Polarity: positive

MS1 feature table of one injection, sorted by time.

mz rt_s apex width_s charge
659.350 840 3.7e1 6 -
618.414 840 9.3e1 7 1
744.462 840 7.4e1 3 -
625.432 840 6.6e1 20 1
672.281 840 5.6e1 10 -
622.279 840 5.2e1 3 -
731.369 840 4.6e1 5 -
845.463 840 4.3e1 6 -
502.360 840 4.1e1 6 -
687.290 841 8.6e1 20 -
623.284 841 6.4e1 5 -
958.575 841 5.3e1 9 -
643.449 841 4.6e1 9 -
918.977 841 4.0e1 4 -
279.228 841 1.1e2 10 -
693.407 841 7.0e1 11 -
419.202 841 6.0e1 4 -
958.561 841 5.7e1 16 -
785.469 841 5.4e1 3 -
653.273 841 3.7e1 5 -
827.518 842 6.6e1 3 -
335.148 842 6.0e1 6 -
816.438 842 5.0e1 8 -
576.394 842 3.3e1 4 -
703.293 842 5.5e1 7 -
791.419 842 5.0e1 5 -
491.219 842 4.2e1 10 -
675.406 842 3.6e1 6 -
392.271 842 3.5e1 9 -
953.577 842 3.4e1 3 -
799.458 843 6.4e1 9 -
851.388 843 4.9e1 5 -
897.423 843 4.9e1 7 -
763.479 843 4.1e1 6 -
443.320 843 3.7e1 11 -
139.990 843 3.6e1 4 -
140.997 843 3.5e1 7 -
787.463 844 6.4e1 6 -
712.447 844 6.3e1 9 -
753.492 844 5.1e1 12 -
444.186 844 5.1e1 15 2
898.564 844 5.0e1 6 -
884.570 844 4.6e1 4 -
964.513 844 3.7e1 9 -
804.468 844 3.7e1 4 -
555.366 844 3.5e1 8 -
500.227 844 3.4e1 6 -
665.398 844 7.2e1 14 1
895.527 844 5.6e1 7 -
809.424 844 3.4e1 5 -
490.722 844 3.4e1 4 -
1023.500 844 3.3e1 3 -
954.606 844 3.3e1 5 -
815.443 845 1.3e2 20 -
823.433 845 1.0e2 17 2
737.340 845 7.2e1 3 -
624.387 845 6.8e1 9 -
918.459 845 5.3e1 10 -
703.280 845 5.2e1 5 -
512.233 845 4.7e1 19 -
951.557 845 4.3e1 8 -
725.457 845 4.2e1 8 -
905.499 845 4.0e1 12 -
647.384 845 4.0e1 10 -
879.545 845 3.7e1 7 -
890.424 845 3.4e1 8 -
485.274 845 3.4e1 7 -
488.337 845 3.2e1 4 -
824.536 845 1.2e2 7 -
744.472 845 1.0e2 5 1
609.446 845 8.9e1 19 -
810.519 845 8.8e1 20 -
697.307 845 6.4e1 8 -
824.925 845 5.0e1 8 -
856.522 845 4.3e1 6 -
781.537 845 4.3e1 11 -
858.527 845 3.8e1 4 -
879.411 845 3.8e1 4 -
861.503 845 3.7e1 3 -
834.437 846 9.1e1 14 -
628.457 846 7.1e1 22 -
918.975 846 5.2e1 12 -
772.484 846 5.1e1 4 -
959.554 846 4.5e1 6 -
880.551 846 4.4e1 8 -
349.144 846 3.9e1 17 -
622.268 846 3.8e1 10 -
631.385 846 8.8e1 8 -
470.279 846 6.3e1 14 -
787.484 846 5.0e1 6 -
807.453 846 5.0e1 4 -
835.430 847 1.1e2 9 -
489.351 847 8.8e1 18 -
991.547 847 8.6e1 17 -
640.275 847 5.9e1 8 -
691.426 847 5.3e1 4 -
391.276 847 4.3e1 22 -
786.479 847 4.3e1 4 -
307.219 847 6.9e1 3 -
737.335 847 5.7e1 10 -
